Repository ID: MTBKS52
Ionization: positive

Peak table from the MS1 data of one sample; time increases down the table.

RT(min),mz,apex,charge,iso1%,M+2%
0.13,128.950,3.1e1,1,10,-
0.14,143.960,2.1e1,-,-,-
0.19,145.936,2.5e1,-,-,-
0.20,186.957,2.3e1,-,-,-
0.26,128.951,3.6e1,-,-,-
0.27,130.966,4.5e1,-,-,-
0.30,145.932,2.6e1,-,-,-
0.31,113.966,5.9e1,-,-,-
0.32,117.936,2.9e1,-,-,-
0.46,143.959,2.0e1,-,-,-
0.54,145.936,2.3e1,-,-,-
0.56,158.962,6.4e1,-,-,-
0.69,146.164,4.3e1,-,-,-
0.70,527.875,9.2e1,-,-,-
0.70,557.852,8.5e1,-,-,-
0.70,525.895,7.3e1,-,-,-
0.70,411.921,7.2e1,-,-,-
0.70,327.890,6.1e1,-,-,-
0.70,446.821,5.5e1,-,-,-
0.70,902.779,3.1e1,-,-,-
0.70,788.774,3.0e1,-,-,-
0.70,752.843,2.7e1,-,-,-
0.70,681.812,2.6e1,-,-,-
0.70,1000.756,2.4e1,-,-,-
0.70,930.741,2.3e1,-,-,-
0.71,524.896,8.7e1,-,-,-
0.71,613.861,8.5e1,-,-,-
0.71,412.917,8.2e1,-,-,-
0.71,526.896,7.8e1,-,-,-
0.71,556.852,7.8e1,-,-,-
0.71,481.851,7.6e1,-,-,-
0.71,731.746,6.9e1,-,-,-
0.71,483.849,6.5e1,-,-,-
0.71,645.836,6.4e1,-,-,-
0.71,558.838,6.3e1,1,45,-
0.71,475.778,6.3e1,-,-,-
0.71,285.893,5.4e1,-,-,-
0.71,100.024,5.0e1,-,-,-
0.71,529.863,5.0e1,-,-,-
0.71,499.885,4.7e1,-,-,-
0.71,871.796,4.4e1,-,-,-
0.71,814.779,3.8e1,-,-,-
0.71,928.768,3.6e1,-,-,-
0.71,123.041,3.5e1,-,-,-
0.71,110.317,3.4e1,-,-,-
0.71,898.788,3.2e1,-,-,-
0.71,263.932,3.2e1,-,-,-
0.71,753.850,3.1e1,-,-,-
0.71,1014.746,3.0e1,-,-,-
0.71,1016.739,2.2e1,-,-,-
0.71,538.876,2.0e1,-,-,-
0.72,674.813,9.4e1,-,-,-
0.72,612.878,8.7e1,-,-,-
0.72,256.940,8.6e1,-,-,-
0.72,270.947,8.0e1,-,-,-
0.72,269.947,7.4e1,-,-,-
0.72,445.830,6.5e1,-,-,-
0.72,586.813,6.5e1,-,-,-
0.72,296.941,6.4e1,-,-,-
0.72,496.904,5.6e1,-,-,-
0.72,367.873,5.6e1,-,-,-
0.72,785.809,5.6e1,-,-,-
0.72,615.846,5.2e1,-,-,-
0.72,900.780,4.2e1,-,-,-
0.72,232.922,3.8e1,-,-,-
0.72,728.833,3.6e1,-,-,-
0.72,598.807,3.5e1,-,-,-
0.72,105.004,3.5e1,-,-,-
0.72,588.800,3.5e1,-,-,-
0.72,512.810,3.4e1,-,-,-
0.72,298.938,3.1e1,-,-,-
0.72,929.757,2.9e1,-,-,-
0.72,241.998,2.8e1,-,-,-
0.72,885.777,2.6e1,-,-,-
0.72,267.928,2.2e1,-,-,-
0.72,156.017,2.0e1,-,-,-
0.73,215.913,8.8e1,-,-,-
0.73,443.867,6.6e1,-,-,-
0.73,301.896,5.6e1,-,-,-
0.73,498.899,5.4e1,-,-,-
0.73,132.999,4.5e1,-,-,-
0.73,783.798,3.8e1,-,-,-
0.73,130.020,3.5e1,-,-,-
0.73,816.778,3.1e1,-,-,-
0.73,145.944,3.0e1,-,-,-
0.74,117.945,5.7e1,-,-,-
0.74,452.893,5.2e1,-,-,-
0.74,152.036,2.9e1,-,-,-
0.74,271.943,2.5e1,-,-,-
0.74,712.767,2.4e1,-,-,-
0.74,468.909,2.2e1,-,-,-
0.78,190.912,9.3e1,-,-,-
0.78,610.713,8.3e1,-,-,-
0.78,358.833,7.5e1,-,-,-
0.79,207.889,7.2e1,-,-,-
0.84,105.109,9.4e1,-,-,-
0.84,167.020,4.5e1,-,-,-
0.85,305.133,7.7e1,-,-,-
0.85,397.853,5.8e1,-,-,-
0.85,630.789,2.2e1,-,-,-
0.85,223.973,6.5e1,-,-,-
0.85,120.065,5.7e1,-,-,-
0.85,258.112,3.0e1,-,-,-
0.87,203.053,7.8e1,-,-,-
0.87,221.026,4.2e1,-,-,-
0.87,118.084,2.5e1,-,-,-
0.88,252.974,7.9e1,-,-,-
0.89,304.151,3.0e1,-,-,-
0.89,176.892,2.6e1,-,-,-
0.90,249.036,9.6e1,-,-,-
0.92,523.183,9.4e1,-,-,-
0.92,163.060,8.4e1,-,-,-
0.92,652.225,6.8e1,-,-,-
0.92,1189.421,6.7e1,-,-,-
0.92,1048.292,6.7e1,-,-,-
0.92,324.055,4.7e1,-,-,-
0.92,115.038,4.6e1,-,-,-
0.92,191.099,2.7e1,-,-,-
0.93,136.062,9.3e1,-,-,-
0.93,618.224,9.3e1,-,-,-
0.93,289.089,8.5e1,-,-,-
0.93,152.056,8.4e1,-,-,-
0.93,112.050,8.3e1,-,-,-
0.93,265.013,7.8e1,-,-,-
0.93,1750.030,7.8e1,-,-,-
0.93,475.174,7.1e1,-,-,-
0.93,1579.478,6.8e1,-,-,-
0.93,134.044,5.6e1,-,-,-
0.93,541.127,4.2e1,-,-,-
0.94,696.210,8.0e1,2,56,-
0.94,279.040,7.1e1,-,-,-
0.94,133.060,6.9e1,-,-,-
0.94,381.542,6.1e1,-,-,-
0.94,261.042,5.9e1,-,-,-
0.94,708.213,4.5e1,-,-,-
0.94,175.113,3.7e1,-,-,-
0.95,643.162,9.1e1,-,-,-
0.95,1139.232,8.4e1,-,-,-
0.95,264.018,7.9e1,-,-,-
0.95,799.130,7.3e1,-,-,-
0.95,229.153,6.0e1,-,-,-
0.95,776.113,4.6e1,-,-,-
0.95,576.097,4.4e1,-,-,-
0.95,740.147,2.2e1,-,-,-
0.96,185.007,6.4e1,-,-,-
0.96,243.993,6.5e1,-,-,-
0.96,143.035,3.3e1,-,-,-
0.97,169.012,7.8e1,-,-,-
0.97,518.008,3.4e1,-,-,-
0.98,758.981,4.2e1,-,-,-
0.98,174.889,3.0e1,-,-,-
0.98,318.900,2.7e1,-,-,-
0.98,874.060,2.6e1,-,-,-
0.98,899.065,2.5e1,-,-,-
0.99,518.995,4.7e1,-,-,-
0.99,661.019,4.1e1,-,-,-
0.99,175.117,3.4e1,-,-,-
1.00,565.045,4.4e1,-,-,-
1.00,210.940,3.8e1,-,-,-
1.01,165.053,5.9e1,-,-,-
1.01,553.054,4.1e1,-,-,-
1.01,652.929,2.7e1,-,-,-
1.01,797.120,6.1e1,1,43,60
1.01,897.063,5.1e1,-,-,-
1.01,499.108,4.2e1,-,-,-
1.01,212.843,2.8e1,-,-,-
1.01,591.012,2.7e1,-,-,-
1.02,455.006,5.3e1,-,-,-
1.02,116.069,2.1e1,-,-,-
1.03,554.952,3.6e1,-,-,-
1.03,457.004,2.6e1,-,-,-
1.03,102.054,2.0e1,-,-,-
1.04,805.176,2.6e1,-,-,-
1.05,1239.196,2.8e1,-,-,-
1.06,134.044,3.0e1,-,-,-
1.06,433.012,2.3e1,-,-,-
1.07,275.993,4.2e1,-,-,-
1.07,396.027,4.1e1,-,-,-
1.07,837.116,2.4e1,-,-,-
1.07,396.034,5.0e1,1,43,-
1.07,127.039,4.1e1,-,-,-
1.07,145.049,2.0e1,-,-,-
1.12,277.032,9.1e1,-,-,-
1.12,261.047,2.6e1,-,-,-
1.13,134.042,2.6e1,-,-,-
1.14,129.020,4.5e1,-,-,-
1.16,268.946,3.3e1,-,-,-
1.17,335.975,4.0e1,-,-,-
1.18,139.004,4.1e1,-,-,-
1.18,230.989,5.9e1,-,-,-
1.18,134.046,2.0e1,-,-,-
1.19,111.009,2.2e1,-,-,-
1.20,139.000,4.1e1,-,-,-
1.20,362.998,3.5e1,-,-,-
1.20,215.014,2.9e1,-,-,-
1.20,589.063,2.3e1,-,-,-
1.23,543.127,7.9e1,-,-,-
1.23,325.042,4.8e1,-,-,-
1.23,362.990,4.2e1,-,-,-
1.24,314.074,2.6e1,-,-,-
1.24,123.049,2.2e1,-,-,-
1.25,157.013,3.4e1,-,-,-
1.25,141.960,2.4e1,-,-,-
1.29,396.033,3.3e1,-,-,-
1.31,275.991,3.0e1,-,-,-
1.32,152.056,7.4e1,-,-,-
1.32,543.118,5.1e1,-,-,-
1.32,189.039,2.6e1,-,-,-
1.33,112.050,5.7e1,-,-,-
1.33,460.201,5.7e1,-,-,-
1.33,356.148,5.0e1,-,-,-
1.33,115.038,3.0e1,-,-,-
1.34,217.129,7.9e1,-,-,-
1.34,364.065,7.6e1,-,-,-
1.34,146.092,6.8e1,-,-,-
1.34,136.062,5.7e1,-,-,-
1.34,130.085,4.4e1,-,-,-
1.34,386.024,3.7e1,-,-,-
1.34,459.203,2.2e1,-,-,-
1.34,185.006,8.6e1,-,-,-
1.34,124.038,6.3e1,-,-,-
1.37,157.009,3.3e1,-,-,-
1.37,451.044,2.6e1,-,-,-
1.39,382.080,3.0e1,-,-,-
1.39,215.015,2.3e1,-,-,-
1.40,123.044,4.0e1,-,-,-
1.40,141.960,2.2e1,-,-,-
1.40,133.033,8.0e1,-,-,-
1.40,261.053,4.3e1,-,-,-
1.40,307.032,3.2e1,-,-,-
1.40,130.967,2.2e1,-,-,-
1.40,111.009,2.2e1,-,-,-
1.45,104.051,3.7e1,-,-,-
1.46,123.047,3.2e1,-,-,-
1.46,147.077,2.1e1,-,-,-
1.50,405.977,5.3e1,-,-,-
1.50,461.970,4.3e1,-,-,-
1.50,452.989,3.1e1,-,-,-
1.51,143.034,6.4e1,-,-,-
1.51,125.023,6.3e1,1,11,-
1.51,405.984,5.6e1,-,-,-
1.51,123.008,3.0e1,-,-,-
1.51,431.033,2.2e1,-,-,-
1.51,113.024,7.5e1,1,7,-
1.51,449.967,7.1e1,-,-,-
1.51,462.977,6.3e1,-,-,-
1.51,141.017,6.2e1,-,-,-
1.51,244.988,4.5e1,-,-,-
1.51,222.059,3.8e1,-,-,-
1.51,148.061,3.5e1,-,-,-
1.53,247.129,3.6e1,-,-,-
1.53,175.020,2.7e1,-,-,-
1.54,111.007,8.1e1,-,-,-
1.54,440.977,6.7e1,-,-,-
1.54,157.012,6.3e1,-,-,-
1.54,439.988,4.4e1,-,-,-
1.54,409.010,3.6e1,-,-,-
1.55,230.988,7.3e1,-,-,-
1.55,147.029,5.0e1,-,-,-
1.55,261.055,4.4e1,-,-,-
1.55,589.065,2.8e1,1,39,-
1.55,201.953,2.2e1,-,-,-
1.56,263.956,2.8e1,-,-,-
1.56,261.061,4.2e1,-,-,-
1.56,391.971,2.2e1,-,-,-
1.57,229.155,5.0e1,-,-,-
1.57,365.103,3.2e1,-,-,-
1.60,673.184,4.7e1,-,-,-
1.62,130.049,6.0e1,-,-,-
1.62,338.081,2.7e1,-,-,-
1.62,139.005,3.4e1,-,-,-
1.64,128.951,2.4e1,-,-,-
1.67,228.968,4.1e1,-,-,-
1.67,182.080,6.7e1,-,-,-
1.68,158.963,2.5e1,-,-,-
1.70,128.948,2.1e1,-,-,-
1.73,141.959,3.8e1,-,-,-
1.78,261.059,2.8e1,-,-,-
1.81,696.079,4.6e1,-,-,-
1.81,124.048,4.3e1,-,-,-
1.81,121.064,3.9e1,-,-,-
1.81,364.061,2.3e1,-,-,-
1.82,538.115,4.5e1,-,-,-
1.82,130.968,2.4e1,-,-,-
1.83,130.049,6.4e1,-,-,-
1.83,514.127,6.0e1,1,36,-
1.84,229.152,8.5e1,-,-,-
1.84,816.271,3.5e1,-,-,-
1.86,277.032,2.7e1,-,-,-
1.88,524.192,4.7e1,-,-,-
1.88,290.975,3.2e1,-,-,-
1.88,148.053,2.1e1,-,-,-
1.89,289.968,7.7e1,-,-,-
1.89,166.057,7.6e1,-,-,-
1.89,119.047,6.6e1,-,-,-
1.89,614.149,6.1e1,-,-,-
1.89,308.078,4.3e1,-,-,-
1.89,615.154,4.1e1,-,-,-
1.89,189.956,3.5e1,-,-,-
1.89,666.067,2.5e1,-,-,-
1.90,219.133,4.5e1,-,-,-
1.91,241.154,6.1e1,-,-,-
1.93,233.148,2.9e1,-,-,-
1.94,130.968,2.9e1,-,-,-
1.96,613.154,2.1e1,-,-,-
1.96,121.065,2.1e1,-,-,-
1.97,133.107,5.4e1,-,-,-
1.99,241.156,5.7e1,-,-,-
1.99,219.134,3.7e1,-,-,-
2.02,233.147,5.0e1,-,-,-
2.02,649.201,2.1e1,-,-,-
2.03,233.152,5.2e1,-,-,-
2.03,130.970,2.1e1,-,-,-
2.05,133.104,9.2e1,1,11,-
2.05,133.106,8.3e1,-,-,-
2.05,116.071,2.3e1,-,-,-
2.05,474.211,2.1e1,-,-,-
2.07,137.045,2.4e1,-,-,-
2.07,186.075,2.4e1,-,-,-
2.10,239.101,3.4e1,-,-,-
2.11,184.057,3.6e1,-,-,-
2.12,246.142,2.1e1,-,-,-
2.13,334.157,7.5e1,-,-,-
2.13,141.959,4.5e1,-,-,-
2.13,241.151,3.4e1,-,-,-
2.14,550.105,3.5e1,-,-,-
2.16,464.077,3.1e1,-,-,-
2.17,478.106,4.6e1,-,-,-
2.20,203.080,4.5e1,-,-,-
2.20,130.966,4.3e1,-,-,-
2.20,481.102,3.9e1,-,-,-
2.21,568.133,8.7e1,-,-,-
2.21,574.130,3.0e1,-,-,-
2.22,128.951,4.1e1,-,-,-
2.23,304.151,2.0e1,-,-,-
2.24,299.076,2.6e1,-,-,-
2.26,275.107,4.6e1,-,-,-
2.26,120.080,2.1e1,-,-,-
2.26,491.199,2.0e1,-,-,-
2.27,335.127,8.3e1,-,-,-
2.27,160.075,3.2e1,-,-,-
2.27,351.103,2.9e1,-,-,-
2.28,209.041,2.8e1,-,-,-
2.28,296.124,2.7e1,-,-,-
2.30,253.120,2.0e1,-,-,-
2.31,538.122,9.3e1,-,-,-
2.32,189.122,6.5e1,-,-,-
2.33,286.139,5.1e1,-,-,-
2.33,268.102,2.3e1,-,-,-
2.34,308.116,2.2e1,-,-,-
2.35,283.127,4.7e1,-,-,-
2.36,215.138,3.9e1,-,-,-
2.37,179.047,6.0e1,-,-,-
2.38,271.076,3.3e1,-,-,-
2.40,141.959,4.3e1,-,-,-
2.41,535.128,3.7e1,-,-,-
2.43,321.094,5.4e1,-,-,-
2.44,375.192,3.0e1,-,-,-
2.46,281.114,2.8e1,-,-,-
2.50,116.071,3.5e1,-,-,-
2.52,130.963,2.9e1,-,-,-
2.55,131.048,9.5e1,1,14,-
2.55,452.168,2.9e1,-,-,-
2.55,103.054,6.9e1,-,-,-
2.55,149.062,6.4e1,-,-,-
2.55,107.047,2.8e1,-,-,-
2.56,745.370,4.9e1,-,-,-
2.56,331.182,2.3e1,-,-,-
2.59,311.122,6.8e1,-,-,-
2.59,137.059,5.5e1,-,-,-
2.59,179.064,4.2e1,-,-,-
2.60,348.173,3.9e1,-,-,-
2.60,434.157,6.8e1,-,-,-
2.60,344.079,4.4e1,-,-,-
2.60,206.042,2.6e1,-,-,-
2.60,111.022,2.0e1,-,-,-
2.61,368.101,7.7e1,-,-,-
2.63,317.181,5.0e1,-,-,-
2.63,130.967,4.4e1,-,-,-
2.64,308.088,3.4e1,-,-,-
2.64,169.048,3.3e1,-,-,-
2.64,422.154,2.2e1,-,-,-
2.65,369.997,6.6e1,-,-,-
2.65,252.072,5.1e1,-,-,-
2.66,261.039,5.0e1,-,-,-
2.66,370.995,2.5e1,-,-,-
2.66,157.134,2.1e1,-,-,-
2.66,382.167,3.9e1,-,-,-
2.66,165.056,2.9e1,-,-,-
2.68,111.019,2.2e1,-,-,-
2.68,123.044,2.1e1,-,-,-
2.71,404.145,8.0e1,-,-,-
2.71,422.160,3.8e1,-,-,-
2.73,201.120,3.4e1,-,-,-
2.73,128.948,3.4e1,-,-,-
2.73,132.102,2.2e1,-,-,-
2.73,304.188,2.1e1,-,-,-
2.75,279.130,7.2e1,-,-,-
2.77,158.961,7.8e1,-,-,-
2.77,141.959,3.8e1,-,-,-
